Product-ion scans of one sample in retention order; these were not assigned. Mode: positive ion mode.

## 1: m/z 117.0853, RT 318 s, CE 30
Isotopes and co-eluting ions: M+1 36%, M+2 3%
{"ms2": [[117.0853, 100.00], [89.0902, 8.12], [107.1006, 1.84], [81.8939, 1.34]]}

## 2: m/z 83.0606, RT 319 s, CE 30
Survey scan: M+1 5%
{"ms2": [[83.0605, 100.00], [56.0499, 2.09]]}

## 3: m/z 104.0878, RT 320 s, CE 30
{"ms2": [[60.0811, 100.00], [58.0655, 7.36], [104.0859, 2.78], [59.0734, 2.67]]}

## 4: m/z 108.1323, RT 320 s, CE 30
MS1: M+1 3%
{"ms2": [[108.1323, 100.00], [60.0811, 11.43], [61.0874, 6.90], [58.0655, 1.56]]}

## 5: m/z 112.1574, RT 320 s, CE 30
{"ms2": [[95.0242, 100.00], [69.0449, 42.59], [80.9451, 8.27], [58.0823, 7.31]]}

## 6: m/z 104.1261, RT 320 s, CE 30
{"ms2": [[60.0811, 100.00], [58.0655, 7.24], [59.0733, 2.33]]}

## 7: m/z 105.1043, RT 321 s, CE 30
{"ms2": [[61.0844, 100.00], [60.0811, 72.61], [59.0689, 7.54], [58.0654, 4.89]]}

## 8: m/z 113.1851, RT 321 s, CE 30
{"ms2": [[69.1375, 100.00]]}

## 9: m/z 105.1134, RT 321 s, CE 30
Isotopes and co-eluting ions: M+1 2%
{"ms2": [[105.1107, 100.00], [61.0844, 15.33], [60.0811, 11.02], [59.0688, 0.95], [58.0655, 0.87]]}

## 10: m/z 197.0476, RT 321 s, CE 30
{"ms2": [[84.0444, 100.00], [81.0699, 88.64], [96.0890, 84.57]]}

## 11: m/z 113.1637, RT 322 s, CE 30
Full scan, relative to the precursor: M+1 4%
{"ms2": [[113.1637, 100.00], [69.1375, 25.59], [66.1156, 1.07]]}

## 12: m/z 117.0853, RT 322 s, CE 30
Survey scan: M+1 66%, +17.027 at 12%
{"ms2": [[117.0853, 100.00], [89.0904, 4.59], [96.9859, 2.98]]}

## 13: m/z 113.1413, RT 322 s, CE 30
{"ms2": [[113.1450, 100.00], [65.9234, 12.93]]}

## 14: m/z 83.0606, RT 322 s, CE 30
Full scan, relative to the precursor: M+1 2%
{"ms2": [[83.0605, 100.00], [56.0499, 2.12]]}

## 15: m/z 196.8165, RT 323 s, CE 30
{"ms2": [[84.0446, 100.00], [81.0702, 96.93], [95.0858, 77.35], [69.0701, 36.51], [67.0545, 35.05], [178.1597, 31.37]]}

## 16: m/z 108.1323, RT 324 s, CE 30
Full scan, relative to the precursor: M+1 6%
{"ms2": [[108.1323, 100.00], [60.0811, 11.66], [61.0874, 7.36], [58.0655, 1.73], [59.0732, 0.91]]}

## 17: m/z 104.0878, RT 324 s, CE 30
{"ms2": [[60.0811, 100.00], [58.0655, 9.13], [59.0734, 2.33]]}

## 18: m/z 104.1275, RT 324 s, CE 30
{"ms2": [[60.0811, 100.00], [58.0655, 7.73], [104.1276, 2.60]]}

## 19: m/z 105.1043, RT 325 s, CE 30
{"ms2": [[61.0845, 100.00], [60.0811, 71.53], [59.0688, 6.84], [58.0656, 5.34]]}

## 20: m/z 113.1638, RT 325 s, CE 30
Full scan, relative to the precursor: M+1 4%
{"ms2": [[96.0806, 100.00], [70.0655, 94.12], [100.0761, 66.20], [61.9779, 61.29]]}

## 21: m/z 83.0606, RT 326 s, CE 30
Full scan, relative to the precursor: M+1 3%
{"ms2": [[83.0605, 100.00], [56.0499, 1.76]]}

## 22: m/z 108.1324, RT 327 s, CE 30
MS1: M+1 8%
{"ms2": [[108.1324, 100.00], [60.0811, 12.99], [61.0874, 6.73], [80.0496, 1.91], [84.9655, 1.19]]}

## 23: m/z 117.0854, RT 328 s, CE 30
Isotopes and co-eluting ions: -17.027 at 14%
{"ms2": [[117.0852, 100.00], [80.0887, 5.28], [89.0899, 4.38]]}

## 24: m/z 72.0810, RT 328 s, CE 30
{"ms2": [[72.0810, 100.00], [55.0546, 2.83]]}

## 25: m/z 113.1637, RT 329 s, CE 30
{"ms2": [[70.0654, 100.00], [96.0808, 97.51], [75.9366, 16.86]]}

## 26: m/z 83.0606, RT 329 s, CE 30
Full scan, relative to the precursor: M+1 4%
{"ms2": [[83.0605, 100.00], [56.0498, 2.26]]}

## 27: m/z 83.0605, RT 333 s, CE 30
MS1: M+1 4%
{"ms2": [[83.0606, 100.00], [56.0499, 2.26]]}

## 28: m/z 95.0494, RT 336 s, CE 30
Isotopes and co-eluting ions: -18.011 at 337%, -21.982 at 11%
{"ms2": [[95.0495, 100.00], [67.0545, 18.49]]}

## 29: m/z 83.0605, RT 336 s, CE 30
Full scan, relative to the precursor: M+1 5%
{"ms2": [[83.0605, 100.00], [56.0499, 2.10]]}

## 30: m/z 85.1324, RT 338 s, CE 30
{"ms2": [[68.1297, 100.00], [66.1156, 47.66], [85.1324, 46.90]]}

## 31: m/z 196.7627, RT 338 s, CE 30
{"ms2": [[84.0446, 100.00], [95.0858, 93.04], [81.0701, 78.87], [67.0544, 40.83], [83.0856, 36.05], [84.0809, 34.70], [70.0653, 31.89]]}

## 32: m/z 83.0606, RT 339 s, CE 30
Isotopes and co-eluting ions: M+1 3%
{"ms2": [[83.0605, 100.00], [56.0499, 2.00]]}

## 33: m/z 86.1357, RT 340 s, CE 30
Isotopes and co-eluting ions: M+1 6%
{"ms2": [[69.1330, 100.00], [86.1356, 46.14], [67.1189, 45.73], [69.1269, 14.21], [67.1129, 7.51]]}

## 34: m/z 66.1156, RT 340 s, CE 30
{"ms2": [[66.1156, 100.00], [62.0875, 1.63]]}

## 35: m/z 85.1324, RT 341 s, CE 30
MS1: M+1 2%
{"ms2": [[68.1297, 100.00], [66.1156, 45.61], [85.1324, 44.97]]}

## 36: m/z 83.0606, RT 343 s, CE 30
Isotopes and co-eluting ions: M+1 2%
{"ms2": [[83.0606, 100.00], [56.0499, 2.10]]}

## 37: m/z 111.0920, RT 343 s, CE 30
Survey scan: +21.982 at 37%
{"ms2": [[111.0920, 100.00], [70.0654, 24.58]]}

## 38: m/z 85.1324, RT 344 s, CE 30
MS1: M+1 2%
{"ms2": [[68.1297, 100.00], [85.1324, 48.83], [66.1156, 48.58]]}

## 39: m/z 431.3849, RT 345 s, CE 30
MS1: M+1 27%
{"ms2": [[141.1025, 100.00], [413.2905, 86.33], [299.1391, 52.78], [95.0861, 48.68], [59.0608, 44.07]]}

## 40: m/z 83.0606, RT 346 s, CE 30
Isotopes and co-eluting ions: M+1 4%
{"ms2": [[83.0605, 100.00], [56.0499, 2.00]]}

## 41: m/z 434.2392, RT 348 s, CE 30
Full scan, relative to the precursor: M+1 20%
{"ms2": [[85.0286, 100.00], [227.1281, 94.24], [129.0551, 82.32], [163.0751, 61.38], [248.1214, 55.22]]}

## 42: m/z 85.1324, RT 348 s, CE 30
{"ms2": [[68.1297, 100.00], [66.1156, 45.58], [85.1324, 45.21]]}

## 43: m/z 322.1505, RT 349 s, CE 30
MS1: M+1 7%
{"ms2": [[196.7110, 100.00], [304.1749, 25.05], [133.2869, 14.48], [55.6869, 14.18], [54.9409, 13.62]]}

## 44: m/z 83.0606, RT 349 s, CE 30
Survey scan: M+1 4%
{"ms2": [[83.0606, 100.00], [56.0499, 1.93]]}

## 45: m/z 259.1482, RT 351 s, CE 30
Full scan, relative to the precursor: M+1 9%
{"ms2": [[196.8605, 100.00], [127.0618, 64.21], [128.0456, 18.76], [101.8773, 12.49]]}

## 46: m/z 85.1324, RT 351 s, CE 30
{"ms2": [[68.1297, 100.00], [66.1156, 48.85], [85.1324, 45.04]]}

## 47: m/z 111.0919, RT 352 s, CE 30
{"ms2": [[111.0920, 100.00], [70.0654, 20.59]]}

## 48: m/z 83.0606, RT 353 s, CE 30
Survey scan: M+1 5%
{"ms2": [[83.0606, 100.00], [56.0499, 2.24]]}

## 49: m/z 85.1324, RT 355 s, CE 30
{"ms2": [[68.1297, 100.00], [66.1156, 45.90], [85.1324, 42.70]]}

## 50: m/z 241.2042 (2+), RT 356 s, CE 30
{"ms2": [[58.0655, 100.00], [342.2647, 58.89], [241.2043, 51.76], [123.1171, 29.47], [81.0701, 13.45], [140.1436, 8.37], [84.0810, 6.59], [343.2682, 6.13], [464.3789, 2.04]]}

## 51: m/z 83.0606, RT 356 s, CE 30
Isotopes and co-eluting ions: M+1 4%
{"ms2": [[83.0605, 100.00], [56.0498, 2.07]]}

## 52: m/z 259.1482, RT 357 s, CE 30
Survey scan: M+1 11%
{"ms2": [[257.5257, 100.00], [227.6193, 96.92], [113.4871, 94.76], [55.7946, 86.76], [211.0626, 86.24], [77.8846, 84.27]]}

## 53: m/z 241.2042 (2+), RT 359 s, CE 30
{"ms2": [[58.0655, 100.00], [342.2652, 71.24], [241.2046, 62.45], [123.1170, 32.13], [81.0701, 11.87], [140.1435, 6.41], [200.2100, 5.45], [117.8168, 3.14], [255.1571, 3.08], [464.5605, 2.92]]}

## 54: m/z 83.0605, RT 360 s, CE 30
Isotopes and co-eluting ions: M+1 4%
{"ms2": [[83.0606, 100.00], [56.0498, 2.14]]}

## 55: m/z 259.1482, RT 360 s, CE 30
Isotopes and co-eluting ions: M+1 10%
{"ms2": [[241.0727, 100.00], [202.1602, 75.16], [117.0902, 74.72], [66.9954, 64.25]]}

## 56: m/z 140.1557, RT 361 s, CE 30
{"ms2": [[140.1556, 100.00], [96.1293, 17.55], [95.0493, 3.88], [75.0113, 3.20]]}

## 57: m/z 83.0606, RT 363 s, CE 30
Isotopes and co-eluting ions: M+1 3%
{"ms2": [[83.0606, 100.00], [56.0499, 2.24]]}

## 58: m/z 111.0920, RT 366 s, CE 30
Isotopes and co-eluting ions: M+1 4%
{"ms2": [[111.0920, 100.00], [70.0653, 21.86]]}

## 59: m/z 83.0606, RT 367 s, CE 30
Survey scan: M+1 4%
{"ms2": [[83.0605, 100.00], [56.0499, 2.08]]}

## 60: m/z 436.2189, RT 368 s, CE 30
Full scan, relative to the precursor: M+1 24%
{"ms2": [[211.0977, 100.00], [167.0710, 66.85], [59.0609, 60.99], [287.8007, 56.05], [126.0779, 53.03], [385.2131, 52.25], [387.1018, 49.12], [135.0970, 47.53], [299.7256, 44.90]]}

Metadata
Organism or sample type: Homo sapiens
Instrument: Thermo Q Exactive Plus Orbitrap
Study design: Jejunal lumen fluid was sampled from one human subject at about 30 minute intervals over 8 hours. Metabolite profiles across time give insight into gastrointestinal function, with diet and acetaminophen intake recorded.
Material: jejunum lumen supernatant
Time: time point 5
Method: HILIC, positive mode
Run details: factor: Time point 5
Study: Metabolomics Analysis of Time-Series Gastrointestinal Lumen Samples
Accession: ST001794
